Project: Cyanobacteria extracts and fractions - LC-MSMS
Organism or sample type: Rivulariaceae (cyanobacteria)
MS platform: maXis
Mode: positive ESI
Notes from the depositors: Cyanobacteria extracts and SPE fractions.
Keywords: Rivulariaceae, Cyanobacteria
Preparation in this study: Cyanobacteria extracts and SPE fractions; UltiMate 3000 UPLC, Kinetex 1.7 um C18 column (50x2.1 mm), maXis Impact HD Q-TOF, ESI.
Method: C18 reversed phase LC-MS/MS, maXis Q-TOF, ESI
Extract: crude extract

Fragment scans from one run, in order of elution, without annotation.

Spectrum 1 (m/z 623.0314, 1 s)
**dominant [>50%]** 623.0319; 540.0040
**intermediate [15-50%]** 558.0153; 477.9849; 475.9905; 455.9824; 393.9639
**minor [<15%]** 541.0068; 478.9824; 457.9798; 415.9668; 413.9721; 373.9562; 351.9511; 333.9395; 331.9436; 290.9139; 289.9297; 269.9225

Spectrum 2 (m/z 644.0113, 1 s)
**dominant [>50%]** 644.0132
**intermediate [15-50%]** 602.0264
**minor [<15%]** 622.0298; 603.0229; 539.9998

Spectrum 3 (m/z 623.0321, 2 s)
**dominant [>50%]** 623.0319; 540.0038
**intermediate [15-50%]** 558.0154; 477.9852; 475.9897; 455.9828; 393.9626
**minor [<15%]** 541.0062; 457.9787; 415.9669; 413.9698; 353.9464; 351.9499; 331.9435; 289.9313

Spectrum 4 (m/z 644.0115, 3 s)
**dominant [>50%]** 644.0096
**intermediate [15-50%]** 602.0235
**minor [<15%]** 622.0292; 603.0227; 582.0189; 288.9178; 250.9372

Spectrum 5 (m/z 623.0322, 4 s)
**dominant [>50%]** 623.0317; 540.0037
**intermediate [15-50%]** 558.0150; 477.9850; 475.9895; 455.9825; 393.9635
**minor [<15%]** 541.0079; 457.9786; 415.9673; 413.9707; 395.9588; 373.9567; 353.9477; 351.9496; 331.9424; 289.9312

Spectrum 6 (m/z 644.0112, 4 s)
**dominant [>50%]** 644.0114
**intermediate [15-50%]** 602.0216
**minor [<15%]** 639.9681; 637.9691; 622.0386; 582.0142; 579.9706; 518.0102

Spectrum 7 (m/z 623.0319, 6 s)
**dominant [>50%]** 623.0316; 540.0038
**intermediate [15-50%]** 558.0154; 477.9854; 475.9892; 455.9817; 393.9636
**minor [<15%]** 541.0072; 457.9774; 415.9659; 413.9700; 353.9462; 351.9498; 331.9439; 289.9302; 287.9348; 269.9233

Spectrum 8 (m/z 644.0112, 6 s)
**dominant [>50%]** 644.0112; 602.0216
**intermediate [15-50%]** 603.0251
**minor [<15%]** 622.0453; 582.0118; 562.0136; 518.0165; 504.8478

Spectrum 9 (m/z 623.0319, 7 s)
**dominant [>50%]** 623.0314; 540.0035
**intermediate [15-50%]** 558.0150; 477.9847; 475.9898; 455.9832; 393.9636
**minor [<15%]** 541.0077; 457.9791; 415.9660; 413.9701; 353.9467; 351.9506; 331.9438; 289.9297

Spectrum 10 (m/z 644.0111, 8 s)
**dominant [>50%]** 644.0104; 602.0195
**intermediate [15-50%]** 622.0219
**minor [<15%]** 639.9703; 639.0109; 637.9597; 617.9755; 603.0297; 565.8251; 416.9422; 309.9952

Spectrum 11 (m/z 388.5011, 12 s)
**dominant [>50%]** 218.9660; 200.9520
**intermediate [15-50%]** 326.9615; 308.9497; 307.9515; 306.9510; 290.9388; 289.9404; 272.9265; 271.9296; 260.9498; 234.9465; 220.9616; 219.9659; 201.9543; 194.9635; 193.9651; 182.9408
**minor [<15%]** 309.9484; 292.9366; 216.9336; 192.9660

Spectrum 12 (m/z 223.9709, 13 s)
**dominant [>50%]** 162.9695
**intermediate [15-50%]** 218.9660; 200.9030; 198.9070; 190.9668; 185.0065; 182.9412; 173.0058; 166.9984; 164.9688; 154.9939; 154.9411; 152.9873; 144.9569; 142.9931; 134.9726; 130.9919; 127.9921; 126.9443; 118.9875; 108.9310; 86.9597
